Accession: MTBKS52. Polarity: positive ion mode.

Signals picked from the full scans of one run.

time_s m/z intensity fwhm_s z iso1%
1050 733.537 4.1e1 4 - -
1050 565.545 4.1e1 3 - -
1050 532.485 2.8e1 3 - -
1050 489.339 1.9e1 4 - -
1050 639.659 1.9e1 9 - -
1050 686.189 1.7e1 4 - -
1051 582.596 5.3e1 3 - -
1051 401.287 4.7e1 9 - -
1051 524.515 3.9e1 16 - -
1051 661.634 3.5e1 4 - -
1051 605.572 3.4e1 7 - -
1051 313.232 3.0e1 6 - -
1051 569.571 2.7e1 8 - -
1051 654.680 1.8e1 4 - -
1051 727.499 1.6e1 4 - -
1051 664.659 4.7e1 7 - -
1051 649.644 3.8e1 5 - -
1051 579.559 3.5e1 9 - -
1051 680.710 2.5e1 6 - -
1051 558.484 2.4e1 6 - -
1051 700.215 2.1e1 4 - -
1051 527.410 1.2e1 4 - -
1052 539.535 3.0e1 2 - -
1052 495.465 2.0e1 8 - -
1052 492.446 1.8e1 5 - -
1052 661.467 4.9e1 3 - -
1052 561.510 3.0e1 4 - -
1052 406.329 2.9e1 3 - -
1052 520.490 2.6e1 4 - -
1052 494.459 2.4e1 9 - -
1052 112.088 2.3e1 8 - -
1052 691.681 2.2e1 6 - -
1052 680.685 1.9e1 3 - -
1052 541.557 1.7e1 10 - -
1053 675.656 1.9e1 4 - -
1053 526.420 1.2e1 6 - -
1053 618.595 5.4e1 4 - -
1053 583.603 2.1e1 4 - -
1053 720.726 1.2e1 5 - -
1053 777.587 1.1e1 6 - -
1053 111.020 1.0e1 4 - -
1054 445.317 3.6e1 3 - -
1054 537.504 3.2e1 5 - -
1054 577.537 3.2e1 6 - -
1054 443.323 4.3e1 9 - -
1054 603.549 3.1e1 4 - -
1054 572.512 2.5e1 5 - -
1055 646.612 4.8e1 3 - -
1055 660.641 4.6e1 7 - -
1055 588.541 3.7e1 4 - -
1055 102.128 3.5e1 9 - -
1055 385.293 3.3e1 10 - -
1055 513.416 3.1e1 3 - -
1055 686.422 2.8e1 4 - -
1055 553.545 2.6e1 5 - -
1055 751.501 2.5e1 6 - -
1055 689.656 2.5e1 6 - -
1055 415.295 2.3e1 4 - -
1055 100.112 2.1e1 3 - -
1055 612.654 1.1e1 5 - -
1055 357.264 4.5e1 6 - -
1055 554.568 3.6e1 4 - -
1055 653.679 2.3e1 4 - -
1055 639.666 1.5e1 3 - -
1056 576.534 5.4e1 10 - -
1056 145.985 3.2e1 5 - -
1056 158.967 4.8e1 11 - -
1056 401.939 1.5e1 5 - -
1056 711.646 1.1e1 4 - -
1057 630.584 4.4e1 4 - -
1057 623.613 3.8e1 4 - -
1057 530.456 2.4e1 6 - -
1057 571.474 3.1e1 3 - -
1057 672.633 3.0e1 7 - -
1057 527.526 1.5e1 4 - -
1058 129.988 3.5e1 15 - -
1058 700.669 3.1e1 6 - -
1058 558.493 3.0e1 5 - -
1058 534.495 2.7e1 5 - -
1058 523.483 1.9e1 4 - -
1058 542.551 1.8e1 7 - -
1058 498.894 1.0e1 6 - -
1058 540.542 3.8e1 7 - -
1058 574.514 3.6e1 4 - -
1058 635.617 3.2e1 9 - -
1058 745.582 1.4e1 7 - -
1059 685.433 4.4e1 10 - -
1059 559.484 2.5e1 9 - -
1059 380.335 2.4e1 5 - -
1059 571.465 2.4e1 4 - -
1059 473.350 2.2e1 2 - -
1059 693.688 2.1e1 5 - -
1059 692.508 2.0e1 5 - -
1059 619.430 1.9e1 5 - -
1059 761.601 1.7e1 8 - -
1059 500.513 1.7e1 5 - -
1059 664.670 4.6e1 4 - -
1059 577.525 3.4e1 5 - -
1059 593.586 2.9e1 3 - -
1060 536.515 5.3e1 8 - -
1060 602.560 4.1e1 4 - -
1060 589.530 3.1e1 5 - -
1060 581.577 3.0e1 6 - -
1060 665.662 2.4e1 4 - -
1060 661.638 2.1e1 2 - -
1060 639.650 2.1e1 5 - -
1060 662.656 5.1e1 18 - -
1060 265.967 5.0e1 8 - -
1060 674.648 4.7e1 15 - -
1060 644.604 4.3e1 7 - -
1060 577.543 3.6e1 4 - -
1060 532.473 3.4e1 4 - -
1060 597.518 2.4e1 5 - -
1060 693.702 2.3e1 7 - -
1060 528.429 1.5e1 5 - -
1061 692.698 3.1e1 5 - -
1061 549.503 2.8e1 12 - -
1061 537.509 2.8e1 3 - -
1061 527.537 2.1e1 2 - -
1061 565.541 4.2e1 5 - -
1061 548.502 3.7e1 5 - -
1061 413.276 2.6e1 4 - -
1061 612.645 2.4e1 4 - -
1061 677.679 2.1e1 6 - -
1061 720.734 1.9e1 6 - -
1061 399.297 1.8e1 5 - -
1062 593.565 4.2e1 3 - -
1062 603.560 3.5e1 6 - -
1062 591.565 3.2e1 4 - -
1062 584.599 2.7e1 4 - -
1062 531.460 2.7e1 5 - -
1062 625.643 2.5e1 5 - -
1062 663.450 4.1e1 11 - -
1062 429.324 3.0e1 6 - -
1062 583.590 2.9e1 4 - -
1062 145.980 2.7e1 6 - -
1062 640.582 2.6e1 9 - -
1062 406.334 2.5e1 6 - -
1062 718.707 2.2e1 7 - -
1063 604.575 5.1e1 6 - -
1063 574.525 4.0e1 5 - -
1063 539.524 3.7e1 7 - -
1063 595.585 3.1e1 4 - -
1063 547.483 2.9e1 3 - -
1063 638.648 4.8e1 12 - -
1063 602.551 4.4e1 5 - -
1063 601.529 3.6e1 4 - -
1063 399.307 2.4e1 7 - -
1063 327.239 1.9e1 7 - -
1063 501.413 1.8e1 4 - -
1063 959.533 1.0e1 4 - -
1064 605.567 4.0e1 8 - -
1064 563.523 4.0e1 5 - -
1064 614.540 3.7e1 3 - -
1064 546.499 3.6e1 7 - -
1064 551.518 3.5e1 2 - -
1064 522.504 3.3e1 7 - -
1064 573.500 3.0e1 6 - -
1064 518.449 2.3e1 8 - -
1064 107.968 8.9e0 6 - -
1064 628.565 3.9e1 8 - -
1064 600.538 3.8e1 5 - -
1064 575.527 3.8e1 4 - -
1064 625.626 2.7e1 4 - -
1064 763.513 2.7e1 3 - -
1064 732.712 2.3e1 3 - -
1064 529.437 1.8e1 5 - -
1064 380.340 1.5e1 5 - -
1065 576.546 5.0e1 8 - -
1065 624.645 4.8e1 3 - -
1065 664.654 4.5e1 5 - -
1065 642.588 3.2e1 3 - -
1065 443.329 2.3e1 6 - -
1065 691.499 2.3e1 5 - -
1065 505.441 1.8e1 4 - -
1065 542.434 1.7e1 9 - -
1065 170.096 1.2e1 3 - -
1065 534.494 3.5e1 5 - -
1065 603.543 3.4e1 5 - -
1065 508.479 3.3e1 5 - -
1065 217.108 3.0e1 5 - -
1065 706.693 3.0e1 11 - -
1065 509.471 2.0e1 6 - -
1065 691.683 1.7e1 3 - -
1065 512.406 1.4e1 4 - -
1065 441.311 1.3e1 4 - -
1066 548.514 4.2e1 12 - -
1066 621.607 4.1e1 13 - -
1066 637.634 3.8e1 9 - -
1066 656.597 2.8e1 5 - -
1066 506.471 2.6e1 4 - -
1067 623.615 4.1e1 5 - -
1067 357.259 4.1e1 3 - -
1067 647.627 3.1e1 3 - -
1067 587.519 3.0e1 7 - -
1067 716.685 2.8e1 6 - -
1067 704.700 2.4e1 4 - -
1067 742.713 1.5e1 5 - -
1067 525.509 3.0e1 6 - -
1067 598.622 2.3e1 4 - -
1067 613.526 2.0e1 5 - -
1068 510.487 3.8e1 6 - -
1068 659.597 2.7e1 3 - -
1068 640.677 2.3e1 4 - -
1069 775.590 2.6e1 4 - -
1069 420.791 4.3e1 3 - -
1070 244.892 3.9e1 6 - -
1070 642.613 2.5e1 3 - -
1070 240.892 4.5e1 4 - -
1070 124.959 3.4e1 6 - -
1070 459.726 1.8e1 2 - -
1071 127.968 2.0e1 6 - -
1071 159.968 3.7e1 4 - -
1071 113.013 2.8e1 3 - -
1072 125.965 3.9e1 6 - -
1072 280.913 1.7e1 5 - -
1072 153.970 4.4e1 4 - -
1072 546.642 2.4e1 3 - -
1072 139.468 1.6e1 4 - -
1073 353.829 4.4e1 4 - -
1073 475.723 1.9e1 4 - -
1073 217.864 2.8e1 5 - -
1073 413.735 2.7e1 3 - -
1073 325.817 1.1e1 4 - -
1074 370.828 4.4e1 3 - -
1074 465.711 1.6e1 3 - -
1074 201.977 4.7e1 3 - -
1074 133.933 2.4e1 4 - -
1075 117.938 3.5e1 8 - -
1075 127.971 2.1e1 5 - -
1075 160.965 2.0e1 4 - -
1075 102.013 1.6e1 10 - -
1075 268.886 1.1e1 5 - -
1076 156.969 5.0e1 10 - -
1076 262.861 3.6e1 7 - -
1076 187.966 1.8e1 7 - -
1076 149.954 4.4e1 9 - -
1076 263.868 2.7e1 2 - -
1076 271.894 2.7e1 6 - -
1076 291.859 1.8e1 3 - -
1077 230.886 1.8e1 4 - -
1077 409.785 1.5e1 6 - -
1077 110.521 4.2e1 9 - -
1077 512.814 3.6e1 3 - -
1077 199.986 3.2e1 5 - -
1077 131.970 2.3e1 8 - -
1077 140.994 1.6e1 5 - -
1077 185.924 1.0e1 4 - -
1078 109.022 1.8e1 5 - -
1078 270.883 3.0e1 4 - -
1078 376.785 9.9e0 6 - -
1079 129.958 2.7e1 5 - -
1079 125.471 1.5e1 9 - -
1079 111.521 1.5e1 6 - -
1079 153.981 1.5e1 4 - -
1079 247.873 1.3e1 5 - -
1079 117.966 1.0e1 4 - -
1079 304.890 4.1e1 11 - -
1079 144.986 3.2e1 10 - -
1079 256.889 3.0e1 4 - -
1079 136.459 1.3e1 8 - -
1079 163.987 1.3e1 7 - -
1080 334.789 1.7e1 5 - -
1080 358.808 1.5e1 4 - -
1080 238.372 1.2e1 4 - -
1080 103.956 1.2e1 7 - -
1080 105.963 8.1e0 3 - -
1080 223.991 1.4e1 4 - -
1081 276.897 3.3e1 13 - -
1081 180.990 1.8e1 3 - -
1081 471.805 9.1e0 4 - -
1082 153.000 1.5e1 5 - -
1082 148.969 1.4e1 5 - -
1082 130.010 1.4e1 6 - -
1082 481.732 1.1e1 5 - -
1082 480.711 2.6e1 7 - -
1082 110.518 2.4e1 10 - -
1082 185.919 2.1e1 2 - -
1082 131.928 1.7e1 4 - -
1082 451.786 1.5e1 3 - -
1082 409.780 1.4e1 5 - -
1082 218.870 1.1e1 3 - -
1083 127.453 1.6e1 6 - -
1083 127.965 1.5e1 5 - -
1083 213.895 1.5e1 4 - -
1083 330.791 1.4e1 4 - -
1083 110.971 9.7e0 3 - -
1084 263.872 3.7e1 8 - -
1084 143.960 3.4e1 5 - -
1084 144.981 2.4e1 4 - -
1084 151.950 1.0e1 6 - -
1084 642.626 8.1e0 4 - -
1085 117.939 3.4e1 5 - -
1085 136.462 1.2e1 15 - -
1085 642.644 8.1e0 7 - -
1085 285.890 2.1e1 5 - -
1085 288.890 1.8e1 9 - -
1085 597.643 1.8e1 9 - -
1085 273.889 1.3e1 2 - -
1086 275.886 4.3e1 6 - -
1086 131.974 2.7e1 12 - -
1086 435.720 1.7e1 3 - -
1086 247.866 1.5e1 4 - -
1086 481.715 1.5e1 3 - -
1086 138.989 1.3e1 3 - -
1086 451.790 9.1e0 5 - -
1087 115.969 4.3e1 9 - -
1087 318.794 3.9e1 6 - -
1087 509.722 2.9e1 4 - -
1087 131.933 1.6e1 3 - -
1087 102.015 9.1e0 4 - -
1087 111.516 7.6e0 10 - -
1088 334.860 1.0e1 7 - -
1088 264.879 8.1e0 4 - -
1088 270.889 1.4e1 3 - -
1089 303.881 3.4e1 7 - -
1089 193.935 1.2e1 4 - -
1090 304.889 2.9e1 9 - -
1090 247.939 1.0e1 5 - -
1090 115.966 4.8e1 4 - -
1090 176.970 1.2e1 5 - -
1090 125.968 9.1e0 5 - -
1091 112.959 3.2e1 16 - -
1091 158.007 2.0e1 6 - -
1091 146.980 1.2e1 6 - -
1091 131.976 2.2e1 5 - -
1091 144.987 1.3e1 4 - -
1092 263.869 3.8e1 5 - -
1092 304.898 3.3e1 4 - -
1092 318.789 3.2e1 5 - -
1092 267.872 8.1e0 2 - -
1093 259.891 4.6e1 5 - -
1093 263.865 4.5e1 16 - -
1093 146.941 1.2e1 5 - -
1093 131.931 8.4e0 4 - -
1093 140.958 1.8e1 6 - -
1093 101.963 8.1e0 6 - -
1094 235.869 2.4e1 5 - -
1094 365.794 1.1e1 5 - -
1094 129.951 9.6e0 5 - -
1094 239.890 7.1e0 5 - -
1094 171.996 1.8e1 5 - -
1094 507.719 7.1e0 7 - -
1095 143.962 5.0e1 28 - -
1095 115.970 3.9e1 7 - -
1095 183.984 9.1e0 3 - -
1095 100.930 8.1e0 6 - -
1095 144.981 1.4e1 3 - -
1096 408.794 4.5e1 4 - -
1096 108.965 1.1e1 2 - -
1096 137.982 1.0e1 4 - -
1096 409.775 7.7e0 3 - -
1096 135.950 8.1e0 4 - -
1097 217.862 1.6e1 4 - -
1097 131.972 1.3e1 5 - -
1097 435.722 1.0e1 4 - -
1098 151.962 9.1e0 3 - -
1099 125.969 1.0e1 5 - -
1099 247.868 1.3e1 4 - -
1100 242.890 1.5e1 5 - -
1101 453.795 1.5e1 4 - -
1101 107.950 1.3e1 4 - -
1101 171.995 1.2e1 3 - -
1101 154.978 5.2e1 4 - -
1101 149.953 1.4e1 8 - -
1101 217.861 1.1e1 5 - -
1102 318.791 1.3e1 2 - -
1102 261.887 8.1e0 4 - -
1103 114.968 3.6e1 4 - -
1103 131.929 8.2e0 11 - -
1103 241.884 2.0e1 7 - -
1103 193.922 1.2e1 10 - -
1104 158.005 1.6e1 10 - -
1104 193.929 1.3e1 3 - -
1104 112.014 7.9e0 6 - -
1105 105.952 9.1e0 3 - -
1105 115.969 2.9e1 5 - -
1106 259.889 2.1e1 7 - -
1106 100.936 1.6e1 4 - -
1106 262.870 1.3e1 6 - -
1107 102.013 1.0e1 6 - -
1107 512.809 1.0e1 4 - -
1107 117.935 3.7e1 7 - -
1107 131.975 9.5e0 4 - -
1108 163.945 1.2e1 4 - -
1109 140.961 1.0e1 5 - -
1109 111.972 2.5e1 10 - -
1109 112.963 2.2e1 7 - -
1110 246.861 4.5e1 7 - -
1112 193.928 1.2e1 3 - -
1112 158.002 1.2e1 9 - -
1112 131.978 8.1e0 7 - -
1113 156.965 1.4e1 9 - -
1113 154.989 1.6e1 3 - -
1113 130.013 8.1e0 6 - -
1113 149.952 7.1e0 8 - -
1114 186.957 4.8e1 7 - -
1114 145.932 3.2e1 6 - -
1115 235.873 1.5e1 12 - -
1115 108.954 8.1e0 4 - -
